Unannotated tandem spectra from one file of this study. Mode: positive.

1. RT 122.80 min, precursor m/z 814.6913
184.073	100
185.076	10
814.686	47

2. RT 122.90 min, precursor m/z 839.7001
146.981	5
184.072	94
411.207	3
780.590	5
839.690	100

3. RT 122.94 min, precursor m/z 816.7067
184.073	100
185.076	18
816.702	62

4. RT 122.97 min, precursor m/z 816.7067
184.073	100
185.076	12
816.702	57

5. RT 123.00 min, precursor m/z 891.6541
640.594	3
764.588	9
823.666	100
824.667	19
891.652	16

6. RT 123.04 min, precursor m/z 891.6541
764.592	7
823.666	100
824.668	15
891.653	13

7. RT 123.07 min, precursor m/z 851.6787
184.073	62
185.074	5
575.501	4
823.660	5
851.676	100

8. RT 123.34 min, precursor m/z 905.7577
81.069	1
283.013	1
286.981	1
450.320	1
471.306	1
603.527	1
604.535	1
606.551	2
837.681	4
905.754	100

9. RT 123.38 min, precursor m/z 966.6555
839.593	13
898.663	100
899.667	20
966.650	24

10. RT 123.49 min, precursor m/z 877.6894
184.072	67
185.075	6
877.687	100

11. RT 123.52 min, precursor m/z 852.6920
86.096	3
184.073	79
852.684	100

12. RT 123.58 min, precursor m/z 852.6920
184.072	76
852.684	100

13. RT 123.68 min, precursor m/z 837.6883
86.096	3
146.981	1
184.073	1
654.613	3
778.606	12
779.606	1
837.678	100

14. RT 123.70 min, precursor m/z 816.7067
184.072	100
185.075	13
816.702	53

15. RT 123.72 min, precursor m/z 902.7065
88.111	2
184.073	68
185.076	3
604.535	4
605.538	6
834.591	2
835.658	2
885.781	2
902.702	100

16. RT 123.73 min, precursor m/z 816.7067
184.073	100
185.076	15
816.702	52

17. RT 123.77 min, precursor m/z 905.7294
778.607	5
837.681	100
838.684	17

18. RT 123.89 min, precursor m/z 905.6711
778.608	4
837.681	100
838.683	20
905.668	15

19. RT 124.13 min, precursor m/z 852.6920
86.096	7
184.073	60
185.075	5
537.331	3
575.503	7
576.507	4
783.550	3
794.587	3
813.514	3
852.698	100

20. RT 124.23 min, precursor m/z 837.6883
86.096	2
146.982	1
654.615	4
778.608	14
779.609	2
837.682	100

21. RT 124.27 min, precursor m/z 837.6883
86.096	2
146.981	1
654.615	4
655.619	1
778.607	14
779.610	2
837.681	100

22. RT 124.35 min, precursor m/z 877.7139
86.096	2
184.073	44
185.076	4
601.519	1
877.716	100

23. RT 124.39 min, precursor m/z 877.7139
86.096	1
184.073	30
185.076	4
601.517	2
809.589	1
877.718	100

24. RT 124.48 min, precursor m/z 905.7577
184.073	2
286.991	3
604.535	2
606.549	2
761.401	1
778.604	2
837.680	36
838.685	5
871.673	1
905.754	100

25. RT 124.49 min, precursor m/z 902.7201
46.066	3
184.073	47
573.484	2
625.518	3
867.703	3
902.713	100

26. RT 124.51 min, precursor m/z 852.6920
86.096	3
184.072	77
852.685	100

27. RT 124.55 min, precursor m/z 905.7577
46.065	4
184.073	5
601.519	2
604.544	2
605.553	2
606.544	2
778.601	3
837.676	22
838.686	7
905.753	100

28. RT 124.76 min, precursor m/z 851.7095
86.096	2
146.980	1
184.072	12
552.503	1
577.519	1
578.525	1
668.631	4
792.622	9
793.628	3
851.697	100

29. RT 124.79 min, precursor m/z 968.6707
841.607	6
900.678	100
901.685	21
968.664	24

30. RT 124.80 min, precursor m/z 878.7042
184.072	57
878.704	100

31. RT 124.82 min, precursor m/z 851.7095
86.097	34
146.982	8
184.073	41
551.504	7
552.500	9
577.517	5
578.517	18
668.630	39
792.622	100
793.623	17

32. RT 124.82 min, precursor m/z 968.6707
841.601	9
900.681	100
901.683	18
968.664	27

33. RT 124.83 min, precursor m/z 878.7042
184.073	58
878.705	100

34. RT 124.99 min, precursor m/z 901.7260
46.065	20
86.095	1
184.073	1
600.505	2
601.517	2
602.523	2
604.537	2
718.616	1
842.607	6
901.715	100

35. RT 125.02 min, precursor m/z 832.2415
184.072	15
185.075	7
221.084	25
281.050	25
295.101	7
355.068	100
356.067	11
429.088	22
503.105	14
832.240	63

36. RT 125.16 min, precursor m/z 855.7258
184.072	48
185.074	3
599.502	2
855.728	100

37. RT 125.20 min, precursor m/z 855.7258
184.072	34
573.486	1
599.501	1
855.733	100

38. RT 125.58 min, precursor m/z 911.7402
46.065	8
262.225	2
595.463	2
596.471	8
597.482	2
598.490	7
600.508	3
876.712	46
877.713	7
911.728	100

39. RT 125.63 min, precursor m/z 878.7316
46.065	16
184.072	4
549.486	1
575.507	1
598.487	1
878.728	100

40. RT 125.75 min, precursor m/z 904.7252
46.065	6
184.072	56
575.505	9
587.463	5
589.482	4
603.529	6
605.550	5
615.495	6
869.722	9
904.715	100

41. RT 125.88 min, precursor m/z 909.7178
283.019	6
574.489	2
595.473	2
597.478	1
599.501	1
627.534	1
649.510	3
874.702	3
875.711	11
909.711	100

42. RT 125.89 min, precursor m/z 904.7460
184.072	100
277.216	12
467.368	15
575.501	33
587.469	13
589.480	18
613.483	27
627.535	37
851.712	14
869.721	36

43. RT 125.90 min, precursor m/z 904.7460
184.073	100
277.215	13
575.502	32
589.482	14
603.533	13
613.480	28
615.495	16
627.534	29
851.716	18
869.719	32

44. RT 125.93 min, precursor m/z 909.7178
259.203	2
283.016	14
573.487	1
595.471	2
597.483	1
599.503	1
649.515	4
874.701	3
875.711	10
909.714	100

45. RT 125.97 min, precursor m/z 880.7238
46.065	10
184.072	46
185.078	1
603.529	2
880.721	100

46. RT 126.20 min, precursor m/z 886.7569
261.220	13
283.017	6
311.257	5
341.301	9
571.470	16
573.489	15
597.486	25
627.533	51
851.711	100
852.711	22

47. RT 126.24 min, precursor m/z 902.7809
46.065	100
47.069	8
69.072	3
184.071	6
549.486	5
575.502	4
603.527	4
843.619	5
867.697	3

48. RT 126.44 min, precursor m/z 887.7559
261.219	8
341.303	11
572.472	9
574.489	9
597.484	7
598.488	21
627.531	63
628.536	17
852.714	100
853.718	14

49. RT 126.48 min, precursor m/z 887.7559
261.217	5
341.304	16
572.475	9
574.490	10
597.487	5
598.488	19
627.534	73
628.536	13
852.714	100
853.717	14

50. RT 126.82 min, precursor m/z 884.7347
141.125	20
283.017	47
283.200	25
285.225	16
547.468	37
549.484	46
563.502	16
575.499	17
849.693	100
850.705	31

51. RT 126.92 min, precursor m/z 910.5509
283.016	13
284.022	3
547.471	2
573.485	6
595.470	4
599.505	4
621.491	4
650.517	7
875.711	18
910.548	100

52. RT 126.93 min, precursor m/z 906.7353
74.059	3
74.097	14
184.072	47
285.217	3
597.484	5
611.463	3
627.537	8
629.539	8
889.681	2
906.731	100

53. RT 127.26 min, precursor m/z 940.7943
46.065	100
86.096	3
597.486	6
877.727	14
940.789	34

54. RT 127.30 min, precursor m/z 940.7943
46.065	100
47.067	3
261.220	5
597.484	7
599.507	3
877.725	16
940.793	31

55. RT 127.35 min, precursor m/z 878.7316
46.065	15
95.083	1
145.098	1
184.072	1
595.466	1
596.471	1
598.488	2
860.715	1
878.728	100

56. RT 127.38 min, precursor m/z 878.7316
46.065	13
135.115	1
261.220	1
595.467	1
596.474	1
597.485	1
598.492	2
599.503	1
878.729	100

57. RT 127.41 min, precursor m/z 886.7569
241.194	6
259.204	18
283.018	6
569.454	5
571.471	11
575.502	17
595.472	12
627.533	38
851.711	100
852.713	22

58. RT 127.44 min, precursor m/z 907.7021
74.096	3
184.071	2
286.989	1
516.408	1
534.432	1
578.526	1
616.501	1
826.674	1
872.729	1
907.699	100

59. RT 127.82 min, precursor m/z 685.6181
57.071	7
71.084	6
411.344	16
412.351	19
439.375	29
440.380	47
467.407	46
468.411	100
469.417	6
496.444	34

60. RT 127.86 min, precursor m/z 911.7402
283.013	3
283.202	4
549.488	2
575.500	7
576.505	10
601.518	3
651.530	2
876.714	14
877.725	23
911.728	100

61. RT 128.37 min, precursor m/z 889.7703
261.220	15
262.224	8
572.473	8
574.491	8
576.505	9
598.491	12
600.503	8
629.547	9
854.729	100
855.732	10

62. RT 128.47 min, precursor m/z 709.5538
46.065	19
323.198	1
341.207	8
369.352	2
370.355	2
411.346	1
439.378	1
493.424	2
521.446	1
709.552	100

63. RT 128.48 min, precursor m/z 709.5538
46.065	17
341.207	8
342.215	1
369.352	1
370.352	1
411.344	1
439.377	1
493.423	5
521.456	2
709.552	100

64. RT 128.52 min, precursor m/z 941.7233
43.055	1
46.066	12
60.080	1
83.085	1
184.070	1
343.220	1
528.273	1
628.524	1
878.730	1
941.719	100

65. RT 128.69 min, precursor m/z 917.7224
46.065	41
47.069	2
74.096	1
573.474	1
598.487	1
854.726	7
899.785	1
917.719	100

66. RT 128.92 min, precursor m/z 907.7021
286.991	1
333.204	2
566.892	1
578.523	1
599.508	2
613.479	1
629.548	1
630.553	4
631.559	1
907.699	100

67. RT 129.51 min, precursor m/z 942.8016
46.065	100
60.081	3
100.112	5
597.485	5
601.520	3
879.740	20
942.807	35

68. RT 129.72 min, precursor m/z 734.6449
46.066	100
369.351	30
370.352	3

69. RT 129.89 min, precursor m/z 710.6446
46.066	100
343.223	12
369.350	32

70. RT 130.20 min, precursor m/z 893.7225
46.065	1
179.141	6
277.214	13
599.502	19
600.510	3
612.468	1
613.481	26
614.480	3
858.755	2
893.717	100

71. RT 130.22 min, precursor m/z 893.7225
46.065	2
99.079	2
179.140	2
277.214	11
599.501	19
600.509	3
613.481	25
614.485	3
615.499	2
893.720	100

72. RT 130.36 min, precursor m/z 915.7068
46.065	1
259.208	1
339.288	1
598.492	1
604.534	2
624.506	1
635.461	1
880.745	20
881.745	2
915.704	100

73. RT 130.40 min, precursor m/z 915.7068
147.117	1
259.205	3
317.208	1
598.487	3
604.539	1
635.461	1
862.735	1
880.745	21
881.752	1
915.704	100

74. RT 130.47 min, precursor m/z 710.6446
46.065	100
369.350	25

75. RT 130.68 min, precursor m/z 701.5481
121.098	1
177.162	2
184.070	2
279.769	2
333.202	10
334.208	1
340.272	1
428.987	1
639.687	1
701.547	100

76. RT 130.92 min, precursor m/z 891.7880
243.208	12
261.220	56
262.224	36
573.487	13
574.491	37
578.520	23
599.499	17
600.505	60
856.745	100
857.746	21

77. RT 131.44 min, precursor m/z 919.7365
46.066	19
60.056	2
60.082	8
61.075	1
88.112	2
143.082	1
600.502	2
856.746	4
857.751	1
919.733	100

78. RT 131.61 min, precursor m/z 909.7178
219.171	2
283.019	2
286.991	1
589.474	1
599.495	1
601.518	1
613.480	2
841.632	1
893.716	2
909.713	100

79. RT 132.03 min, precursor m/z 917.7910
46.066	12
243.210	8
261.219	25
262.225	10
599.502	20
600.505	36
603.529	11
604.538	13
882.762	100
883.764	13

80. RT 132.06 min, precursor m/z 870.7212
179.141	48
180.144	22
277.216	100
278.217	28
575.502	41
576.506	77
590.485	41
613.474	28
614.482	85
616.504	22

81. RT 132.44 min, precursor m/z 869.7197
74.097	6
179.142	20
277.215	56
575.501	77
576.506	15
589.478	31
590.487	7
613.482	100
614.485	9
615.499	8

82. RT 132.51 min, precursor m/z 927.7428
46.066	13
112.081	1
313.273	1
315.263	1
578.521	2
628.529	1
649.518	1
654.542	1
910.791	2
927.740	100

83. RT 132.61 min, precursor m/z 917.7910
46.066	7
60.080	5
261.221	13
262.225	8
599.501	17
600.505	34
603.533	11
604.536	28
882.758	100
883.762	13

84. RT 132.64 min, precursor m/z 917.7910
46.064	5
60.080	6
261.219	7
262.237	7
599.502	19
600.506	32
603.536	7
604.534	17
882.762	100
883.765	11

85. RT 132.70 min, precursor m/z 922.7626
269.225	1
293.226	1
311.238	3
575.504	1
577.518	19
578.520	2
623.506	2
649.514	3
905.753	1
922.755	100

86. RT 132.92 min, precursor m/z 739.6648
439.377	37
440.381	65
466.396	15
493.423	11
494.428	25
496.445	10
521.456	53
522.459	100
550.489	27
739.661	16

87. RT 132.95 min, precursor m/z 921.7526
67.053	1
107.087	1
226.952	1
577.514	4
623.502	1
637.476	1
789.984	1
853.725	3
854.727	1
921.750	100

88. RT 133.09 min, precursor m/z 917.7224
244.211	1
261.219	2
317.204	2
598.494	1
600.509	2
603.535	1
604.539	1
635.461	2
882.759	13
917.717	100

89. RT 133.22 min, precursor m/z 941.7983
46.066	61
311.236	19
578.519	28
603.530	15
604.539	45
623.502	21
624.496	17
650.519	29
906.764	100
941.802	30

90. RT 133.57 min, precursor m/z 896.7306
179.141	22
277.215	67
278.219	13
601.516	33
602.520	74
613.481	34
614.485	100
615.492	36
616.502	54
896.734	55

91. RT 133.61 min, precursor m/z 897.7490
136.060	3
277.212	4
278.217	5
599.502	6
601.517	7
602.523	5
603.528	15
615.487	8
881.753	3
897.746	100

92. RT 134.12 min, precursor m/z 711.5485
189.160	4
295.683	7
301.283	3
327.203	6
343.223	4
369.348	17
371.886	5
543.751	3
575.784	4
711.546	100

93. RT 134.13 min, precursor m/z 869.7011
74.097	4
84.006	1
177.124	1
219.171	2
231.210	2
437.009	1
577.514	6
603.502	1
613.478	4
869.700	100

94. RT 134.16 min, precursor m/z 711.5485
46.064	11
74.097	12
125.097	21
200.951	10
233.219	6
247.239	5
293.202	7
369.345	13
440.819	6
711.549	100

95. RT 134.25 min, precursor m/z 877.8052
46.066	77
575.503	35
576.506	88
577.515	38
578.522	68
579.530	27
580.537	46
603.534	38
604.538	100
877.803	87

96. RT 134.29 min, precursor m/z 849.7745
550.487	9
551.502	28
552.504	49
553.506	8
575.502	43
576.506	100
577.514	13
578.518	9
604.538	6
849.773	47

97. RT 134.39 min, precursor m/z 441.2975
90.977	12
100.111	2
290.793	1
305.138	1
315.158	6
363.788	1
367.807	1
373.160	1
423.189	1
441.297	100

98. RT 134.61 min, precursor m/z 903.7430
46.066	12
74.095	1
226.950	1
576.835	1
603.534	1
604.541	3
623.507	1
627.533	1
629.481	1
903.739	100

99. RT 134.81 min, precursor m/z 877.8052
46.065	30
575.503	31
576.506	61
577.517	34
578.520	47
579.533	40
580.538	49
603.533	30
604.538	83
877.804	100

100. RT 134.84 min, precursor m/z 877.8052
46.065	19
575.504	28
576.506	82
577.518	34
578.522	35
579.531	45
580.537	61
603.533	37
604.538	100
877.803	85

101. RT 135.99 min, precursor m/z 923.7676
93.071	2
200.952	2
216.145	2
226.952	3
289.248	3
603.512	2
625.516	3
875.699	2
907.767	2
923.762	100

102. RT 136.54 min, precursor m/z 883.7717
60.081	4
277.213	4
573.481	14
575.492	5
599.503	13
600.499	3
601.514	6
605.563	4
849.695	4
883.761	100

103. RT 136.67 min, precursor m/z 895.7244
76.037	2
187.108	2
203.143	1
488.876	1
577.516	6
578.522	3
594.737	1
595.467	2
613.481	2
895.719	100

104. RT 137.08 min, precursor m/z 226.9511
69.069	4
90.976	100
93.070	20
167.019	23

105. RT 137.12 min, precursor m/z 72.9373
43.017	8
44.013	15
45.033	75
55.935	100
56.134	3
72.937	90

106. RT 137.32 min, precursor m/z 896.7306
55.055	3
175.146	2
179.122	2
265.255	2
277.213	7
603.529	10
615.497	23
632.960	2
636.594	2
896.720	100

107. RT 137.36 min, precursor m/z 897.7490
40.962	6
161.134	5
179.143	5
277.215	44
351.247	5
603.487	4
603.534	62
604.533	10
615.497	100
616.501	14

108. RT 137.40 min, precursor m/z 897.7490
40.963	5
135.114	5
179.145	5
201.111	3
277.215	36
278.218	6
603.531	39
604.533	10
615.497	100
616.494	14

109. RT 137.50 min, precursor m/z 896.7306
119.085	1
135.113	1
137.091	2
226.951	2
277.216	6
557.874	1
603.535	7
615.500	14
867.580	1
896.724	100

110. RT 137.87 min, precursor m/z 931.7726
46.066	22
47.068	6
60.082	2
74.096	21
75.101	3
221.154	2
473.274	1
575.501	2
728.804	2
931.769	100

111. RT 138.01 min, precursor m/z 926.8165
46.064	8
203.177	28
287.236	37
605.548	76
625.519	29
627.535	24
628.539	11
653.545	13
909.785	25
926.809	100

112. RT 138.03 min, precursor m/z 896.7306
46.064	3
277.217	1
420.884	1
603.528	5
615.507	2
617.511	2
624.794	1
782.853	1
878.773	1
896.725	100

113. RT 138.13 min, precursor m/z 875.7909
263.235	8
575.502	40
576.505	81
577.517	45
578.521	77
601.517	40
602.520	89
603.530	7
858.760	13
875.787	100

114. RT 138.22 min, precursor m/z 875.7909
263.235	10
575.500	43
576.506	75
577.517	40
578.521	77
601.518	41
602.521	82
603.528	8
858.757	13
875.787	100

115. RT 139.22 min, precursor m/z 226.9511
73.039	21
90.976	100
96.078	8
106.997	7
134.088	6
137.005	5
167.018	23

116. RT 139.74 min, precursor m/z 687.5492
64.978	18
90.974	8
147.065	20
269.208	8
341.017	12
483.878	18
533.121	8
610.913	10
651.625	7
687.558	100

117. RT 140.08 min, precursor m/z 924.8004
100.112	6
201.162	7
269.226	7
313.249	7
577.516	28
603.534	42
625.518	39
651.532	31
907.774	34
924.792	100

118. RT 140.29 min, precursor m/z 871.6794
46.065	10
97.099	1
198.861	2
226.950	1
336.931	2
645.474	2
663.960	1
753.710	1
804.549	2
871.681	100

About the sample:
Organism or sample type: Homo sapiens
Instrument: 6545 Q-TOF LC/MS
Study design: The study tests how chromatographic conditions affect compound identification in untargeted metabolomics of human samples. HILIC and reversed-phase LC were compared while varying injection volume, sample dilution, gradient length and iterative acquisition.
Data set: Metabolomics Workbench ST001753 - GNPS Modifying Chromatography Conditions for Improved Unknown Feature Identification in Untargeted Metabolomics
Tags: GNPS
MassIVE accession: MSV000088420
